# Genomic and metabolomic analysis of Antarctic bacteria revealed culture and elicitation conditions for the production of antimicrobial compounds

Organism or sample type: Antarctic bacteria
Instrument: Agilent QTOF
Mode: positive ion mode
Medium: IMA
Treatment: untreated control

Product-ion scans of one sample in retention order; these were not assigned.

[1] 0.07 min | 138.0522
52.999:24 55.936:10 65.036:59 80.993:27 81.937:331 82.937:40 92.049:15 94.063:58 96.078:304 109.940:20 120.955:28 122.952:13 138.055:999

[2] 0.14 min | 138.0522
52.998:34 55.933:37 72.937:32 74.095:30 74.931:12 77.037:23 81.937:292 82.938:34 83.934:9 85.926:9 92.049:52 94.067:80 94.974:23 95.059:23 96.079:260 97.079:24 97.971:20 112.924:19 120.044:7 120.951:14 121.956:6 138.054:999

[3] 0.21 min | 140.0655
52.998:19 57.056:43 74.935:46 80.995:43 81.110:16 83.966:59 84.963:35 85.075:41 95.050:43 96.077:576 96.926:65 97.080:44 113.964:101 140.068:999

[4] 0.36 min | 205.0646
70.063:999 83.058:338 97.929:327 110.072:551 119.045:301 119.084:541 132.079:538 135.032:413 146.083:922 149.061:349 150.100:568 159.063:420 160.073:498 162.102:388 163.070:520 165.066:304 165.101:310 174.077:592 176.067:846 178.085:391 188.064:723 191.054:333

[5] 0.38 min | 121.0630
50.002:23 51.012:999 52.015:60 52.989:56 53.027:58 54.009:33 55.030:39 63.011:45 64.015:69 65.026:328 66.033:169 74.001:32 77.026:744 78.031:58 79.005:29 80.035:54 82.038:73 91.040:128 94.031:21 95.052:27 102.034:34

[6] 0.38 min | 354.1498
73.016:143 107.039:126 147.059:80 174.076:481 192.084:805 205.091:45 255.003:71 257.924:91 264.106:999 276.107:43 314.104:47 337.154:106

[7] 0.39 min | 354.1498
53.026:26 67.005:32 73.016:106 81.019:69 81.044:37 105.056:43 107.034:63 108.064:24 120.068:31 147.062:54 160.057:53 162.036:32 174.074:276 175.082:79 176.081:24 188.087:28 191.079:58 192.086:999 193.093:138 232.076:46 264.104:86 296.126:32

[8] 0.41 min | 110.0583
53.028:999 54.022:128 55.918:52 56.037:88 65.024:224 66.033:165 67.028:538 70.016:121 76.002:426 80.036:165 93.043:123 94.018:234 95.018:263

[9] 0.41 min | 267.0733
63.987:34 176.038:298 187.007:27 203.063:999 204.071:181 205.074:118 211.127:51 221.015:37 234.076:35 234.946:62 253.146:40

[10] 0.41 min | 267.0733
97.049:224 113.975:253 124.025:155 124.063:90 153.987:115 156.053:134 176.040:763 177.034:120 179.064:101 180.039:141 180.944:127 198.085:141 203.064:999 204.076:200 218.102:339 221.131:200 224.038:331 242.079:121 249.108:87 250.053:35

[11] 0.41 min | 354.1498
173.199:122 174.081:102 174.129:128 188.092:221 192.085:999 193.094:484 205.091:296 264.106:220 265.110:277 284.024:51 294.112:204 295.070:285 307.080:281 309.969:148 310.968:199 313.082:46 337.114:149

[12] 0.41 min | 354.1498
71.035:139 81.025:146 107.032:224 140.894:57 147.063:167 160.094:119 174.075:400 179.981:82 180.971:191 191.077:110 192.085:999 193.090:180 194.091:78 205.098:243 234.098:53 239.954:83 241.030:185 257.894:233 263.962:135 264.106:189 294.118:119 354.147:143

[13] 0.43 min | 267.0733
185.078:162 202.238:68 203.062:999 204.067:557

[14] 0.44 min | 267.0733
70.052:668 80.036:313 81.032:851 82.045:89 97.042:561 98.046:163 115.037:575 119.069:499 123.967:209 124.022:234 124.974:147 125.982:550 154.993:999

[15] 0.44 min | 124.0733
53.025:280 54.021:72 54.032:132 55.046:86 55.923:122 56.036:149 56.921:78 57.925:161 68.000:74 68.038:81 71.916:115 77.027:63 80.036:999 81.037:182 91.033:73 94.052:347 96.047:58 108.029:41 109.036:122 109.063:127

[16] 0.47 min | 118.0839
50.004:61 51.012:999 52.008:26 52.019:71 53.027:47 54.035:27 58.054:506 59.050:25 63.011:25 64.004:30 65.001:124 65.027:256 66.033:80 67.017:100 77.000:33 77.026:735 78.033:60 91.042:51 94.028:125 101.021:21 102.035:41 116.033:28

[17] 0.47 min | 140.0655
54.020:338 55.005:185 58.051:566 58.932:555 67.910:684 68.041:449 72.922:807 81.947:321 85.935:322 90.034:383 122.927:999

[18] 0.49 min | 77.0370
51.012:999 52.005:144 52.022:60 53.029:626 60.997:222

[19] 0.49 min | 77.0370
50.003:538 51.012:999 52.008:385 52.017:251 53.025:42

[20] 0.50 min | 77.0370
50.004:999 51.012:89 52.018:54 62.007:107

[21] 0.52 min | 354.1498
81.016:50 115.037:135 174.075:502 188.089:79 192.087:999 193.087:282 205.086:47 227.849:63 264.105:612 265.108:63 266.104:217 282.092:59 294.113:128

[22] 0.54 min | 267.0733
81.020:286 119.003:167 178.072:88 190.066:27 203.064:999 204.069:75 205.087:154 209.983:35 223.997:160 225.011:103 226.016:67 231.128:50 235.083:134 240.034:154 250.035:131 250.085:50 250.143:138 251.117:163 252.041:153

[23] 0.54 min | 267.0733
56.919:169 61.015:479 105.053:282 114.073:437 140.060:251 176.045:454 178.057:144 179.104:301 180.070:121 195.003:130 199.070:159 200.071:200 200.972:251 202.042:412 203.060:999 204.057:191 213.105:350 222.995:121 225.008:216 241.026:349 249.080:159 250.127:177

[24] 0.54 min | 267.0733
69.056:713 71.039:53 84.063:514 86.079:251 95.013:395 96.934:402 99.933:580 108.026:165 109.068:689 134.042:243 149.948:400 154.980:999 170.042:466 175.083:467 180.037:151 192.984:397 222.805:435

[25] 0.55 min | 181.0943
51.010:155 53.028:238 55.044:212 56.002:153 56.020:279 56.037:462 56.046:300 56.950:216 65.027:142 69.018:179 70.054:927 72.069:294 77.025:999 84.030:391 91.039:212 95.037:127 98.049:139 103.039:436 122.069:230 123.078:340 125.055:132 125.853:134

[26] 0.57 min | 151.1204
66.021:316 70.052:452 77.026:219 79.041:224 82.052:999 83.055:182 95.047:279 107.044:371 108.033:215 108.066:284 109.040:606 109.061:441 110.044:460 110.072:368 111.084:404 124.973:281 127.070:225 134.049:422 135.055:209 136.044:624 136.084:638 139.053:387

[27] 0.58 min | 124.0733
51.012:169 51.928:65 53.028:299 54.022:94 55.923:135 55.934:85 57.922:132 65.027:62 66.023:60 67.043:76 67.998:55 77.025:59 80.008:116 80.036:999 81.044:178 82.037:184 83.987:105 84.992:93 94.051:216 100.008:70 108.033:64 122.046:60

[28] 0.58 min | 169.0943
69.057:197 70.053:999 71.056:154 72.030:95 86.082:94 96.074:134 96.947:291 98.048:270 100.060:188 110.063:218 113.019:940 113.097:329 127.059:258 138.060:111 139.076:170 140.037:179 143.041:54 156.053:257

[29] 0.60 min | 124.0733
51.012:141 52.016:41 52.935:45 53.029:147 54.022:143 54.034:99 55.931:64 56.037:46 56.929:60 58.019:74 65.028:55 67.023:42 67.042:75 67.998:60 76.005:52 77.025:151 80.036:999 81.019:38 81.040:152 93.042:38 94.052:296 109.037:58

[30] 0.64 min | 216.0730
74.047:51 100.061:33 108.067:30 116.035:28 118.026:116 120.040:25 130.043:31 146.018:55 146.052:26 157.048:39 158.056:131 159.056:22 159.982:22 162.946:23 170.058:159 174.034:37 174.058:38 186.052:28 188.050:24 198.050:999 199.054:237 199.089:44

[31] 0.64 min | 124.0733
53.026:131 54.030:38 55.926:48 56.039:88 57.921:158 57.978:57 62.000:54 66.027:28 67.921:72 68.037:28 70.003:28 77.027:174 78.024:60 79.044:69 80.037:999 81.042:57 82.050:26 86.000:24 94.013:25 94.051:114 96.054:52 109.042:43

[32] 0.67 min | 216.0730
90.985:397 118.907:380 129.861:303 133.988:954 134.011:88 144.128:134 150.075:450 158.043:128 166.935:145 169.088:199 171.027:180 173.050:370 174.020:46 186.049:59 188.054:393 188.887:414 190.080:396 198.053:999 198.116:334 199.050:226 201.048:180

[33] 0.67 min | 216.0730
93.039:121 121.048:98 122.058:124 123.052:95 129.865:87 134.048:217 144.900:84 146.051:99 150.071:93 151.073:123 152.054:114 157.045:140 158.054:195 159.071:124 160.061:92 170.053:205 173.948:222 186.053:73 189.024:127 198.050:999 199.049:252 203.054:74

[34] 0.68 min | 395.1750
111.029:206 134.051:59 140.133:84 143.063:72 162.878:119 174.077:337 189.088:99 206.977:89 224.005:86 229.086:78 233.114:999 247.130:111 248.133:74 260.070:109 300.044:130 305.131:560 306.110:243 314.902:131 347.136:56 350.098:82 366.143:86 378.042:49

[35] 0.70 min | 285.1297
84.068:141 93.029:193 110.057:999 121.062:205 168.079:101 182.969:199 212.099:554 224.105:169 227.964:256 239.051:76 244.078:111 256.077:213 257.119:339 258.118:148 260.893:115 270.086:99

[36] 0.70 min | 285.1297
83.049:71 96.050:45 110.058:999 120.068:317 125.065:72 149.043:47 152.089:107 166.045:172 176.068:69 209.049:70 209.093:81 212.105:480 213.062:42 224.100:92 226.112:53 239.109:48 241.104:40 257.127:154 258.127:98 259.125:61 268.090:43 269.095:99

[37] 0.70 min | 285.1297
56.040:109 69.032:82 81.021:136 82.040:403 83.047:551 84.051:177 86.048:117 91.046:161 93.015:94 93.032:298 94.026:90 103.041:275 109.010:91 110.059:999 111.054:172 115.038:160 118.064:100 120.066:550 125.022:132 132.071:128 169.072:108 211.103:115

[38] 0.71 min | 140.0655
52.991:319 55.922:193 57.035:198 57.059:201 58.061:238 58.986:223 59.040:214 68.037:196 69.037:135 69.058:253 70.946:153 80.037:251 82.051:144 84.069:151 85.028:781 86.085:241 96.067:999 96.997:168 98.035:145 99.041:241 106.053:228 116.037:174

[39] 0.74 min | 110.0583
53.030:303 55.045:625 55.925:493 56.041:146 58.021:133 65.030:170 67.030:166 67.047:198 67.972:111 72.927:174 80.042:184 81.058:97 81.929:921 82.032:94 82.055:999 82.940:104 83.009:103 83.042:548 83.063:124 85.030:342 86.087:125 92.042:106

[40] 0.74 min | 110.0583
53.030:188 54.030:121 55.044:86 55.928:999 56.041:210 56.976:36 57.036:159 65.015:45 65.031:137 68.044:72 69.926:64 71.919:109 80.043:26 80.970:105 81.022:95 81.042:50

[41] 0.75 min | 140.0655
52.991:91 56.045:84 56.957:45 57.059:45 59.061:65 68.041:58 69.062:87 70.055:50 71.040:58 73.030:71 74.085:62 80.986:54 84.069:73 85.030:369 86.087:128 96.035:96 96.070:999 96.928:53 99.002:45 112.075:56 113.063:103 113.099:404

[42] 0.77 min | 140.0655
52.989:48 56.929:42 68.037:44 69.056:34 74.084:38 80.980:106 81.039:91 82.944:53 83.048:21 85.027:67 86.051:74 86.084:103 86.937:31 96.065:999 97.066:30 98.084:111 100.996:41 113.035:28 113.091:288 114.092:53 114.978:70

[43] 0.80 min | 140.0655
57.058:181 58.016:294 69.024:329 72.068:115 77.028:157 80.982:210 81.018:447 81.043:324 85.026:409 86.085:335 86.936:152 93.989:262 96.030:237 96.065:999 96.926:389 97.025:274 97.994:205 112.063:208 112.076:173 115.029:231 125.007:206 126.061:245

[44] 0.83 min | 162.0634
91.038:21 93.032:30 120.042:999 121.045:93 144.041:134 144.064:26

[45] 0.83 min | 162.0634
52.006:129 64.004:54 65.025:64 66.021:190 77.024:75 78.021:234 79.030:43 80.037:108 81.025:41 91.016:89 91.039:58 92.032:56 93.031:599 103.015:80 106.016:50 106.050:65 117.030:43 118.026:113 120.041:999 121.042:128 134.081:49 147.078:50

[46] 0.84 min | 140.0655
51.011:564 55.008:194 55.041:626 55.922:266 56.036:223 58.052:85 63.012:267 64.007:999 65.026:309 77.027:684 91.015:211 96.069:302 99.008:94 115.045:281 117.048:116 118.024:396

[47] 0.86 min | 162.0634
60.069:36 93.035:71 99.936:29 104.037:24 108.073:34 119.047:29 120.045:999 121.048:127 121.078:28 122.057:28 133.072:22 134.048:21 135.018:31 136.064:27 144.043:130 144.064:54 148.087:37 149.012:37 150.074:22 150.100:23

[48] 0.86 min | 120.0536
55.043:144 77.030:313 79.045:147 81.032:207 81.928:188 82.041:228 91.044:167 93.032:158 93.059:365 94.029:169 95.037:58 103.043:999 104.048:75 106.051:251 107.056:74

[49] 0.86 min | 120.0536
51.013:118 52.008:79 53.029:94 55.928:114 65.029:101 66.034:132 67.021:265 67.045:107 77.028:999 78.030:106 79.019:85 80.043:118 91.042:441 92.039:209 93.033:468 93.060:100 94.031:94 94.038:122 94.055:162 102.941:78 103.043:865 118.055:67

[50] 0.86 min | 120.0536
51.016:707 52.009:280 53.032:148 55.032:276 64.009:58 65.015:154 65.030:155 66.026:614 67.019:210 69.038:40 76.010:235 77.029:999 78.029:90 79.033:348 91.043:316 93.033:352 94.031:122 94.052:29 103.015:228 104.013:85

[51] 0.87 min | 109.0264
52.940:42 53.030:725 54.034:43 55.046:128 55.925:238 56.932:87 65.027:69 67.035:75 68.041:133 69.046:75 72.927:60 80.039:95 81.024:999 81.928:195 82.004:60 82.025:71 82.054:316 83.041:46 84.070:43 92.037:38 93.055:104 95.050:44

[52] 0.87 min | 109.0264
53.031:999 54.030:135 55.044:164 55.925:357 56.051:61 65.031:127 66.024:106 67.034:95 68.040:122 69.048:85 70.056:290 72.926:97 78.035:100 80.039:248 81.024:457 81.044:82 81.927:252 82.055:252 92.035:92 93.045:63 94.051:80 95.048:153

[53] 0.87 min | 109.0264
50.005:88 51.015:208 52.023:146 53.029:309 53.989:94 54.034:148 55.008:365 55.925:999 56.973:300 58.985:146 63.011:220 65.031:178 66.023:39 67.032:161 68.042:194 76.007:96 80.041:491 94.019:201

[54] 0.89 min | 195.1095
69.055:346 70.052:999 82.062:109 86.083:149 98.044:105 100.006:233 101.058:158 107.033:138 113.057:116 127.034:150 129.829:135 139.008:213 141.085:227 151.075:115 158.051:123 166.067:188 169.020:254 169.080:112 169.120:898 170.120:267 178.070:184 193.061:182

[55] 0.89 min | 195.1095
55.041:61 56.039:58 65.027:52 68.038:143 69.057:156 70.053:999 71.051:90 72.066:70 73.070:35 81.032:70 82.047:38 83.046:34 84.035:196 93.029:39 94.053:56 98.046:459 99.051:112 116.036:33 125.056:35 134.041:53 141.042:38 149.097:82

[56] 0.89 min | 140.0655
56.037:231 57.060:312 70.053:228 72.923:340 77.027:99 81.041:793 84.032:168 85.002:165 86.083:433 86.992:183 94.056:225 96.064:999 97.066:108 98.034:261 98.044:303 99.039:49 102.930:45 112.103:102 115.048:202 122.043:140

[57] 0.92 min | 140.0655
52.987:286 58.054:148 59.063:100 69.022:217 71.978:231 77.024:218 80.982:135 81.042:599 82.044:38 82.053:43 83.059:124 84.035:180 85.028:339 85.992:211 88.019:155 89.023:27 96.065:999 96.997:29 97.074:183 98.088:404 115.044:226 116.039:32

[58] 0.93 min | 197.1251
70.054:999 72.069:125 91.044:80 96.054:73 113.025:52 124.100:87 141.018:96 141.129:115 142.045:105 151.070:74 152.092:82 153.050:252 169.084:66 169.124:115 170.044:95 170.111:86 171.071:41 172.064:100 180.061:43 181.084:170 183.073:133

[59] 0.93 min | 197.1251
53.025:36 55.044:200 56.038:75 57.010:95 57.019:40 57.058:37 58.017:74 70.052:999 72.069:134 77.026:76 82.050:44 90.022:47 109.068:52 110.071:40 115.042:47 124.095:103 127.037:146 131.045:37 137.095:58 141.041:51 152.032:47 153.043:55

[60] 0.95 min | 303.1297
61.017:192 69.971:34 74.049:41 81.029:36 82.986:64 94.982:37 128.989:46 142.049:60 155.058:38 160.057:47 168.049:62 169.057:54 182.067:139 183.072:46 195.076:999 196.079:330 203.985:34 206.070:114 207.076:147 208.080:42 210.094:42 225.087:42

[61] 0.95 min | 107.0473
51.011:111 53.027:66 54.024:52 55.007:190 56.010:22 63.013:44 65.027:60 68.002:30 77.026:999 78.031:76 79.042:170 80.044:57 81.029:40 82.052:30 95.046:28

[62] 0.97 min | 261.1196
60.045:65 70.057:999 98.052:175 107.040:149 113.062:51 119.035:92 131.024:102 136.066:908 137.048:45 147.026:27 154.065:67 155.074:215 179.107:59 233.114:94

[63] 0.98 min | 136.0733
52.992:35 65.027:37 78.023:31 80.040:23 81.034:80 81.046:54 91.045:999 92.047:61 95.038:60 96.073:42 107.038:61 109.054:57 118.053:119 119.040:320 120.025:36 120.043:72 121.052:71
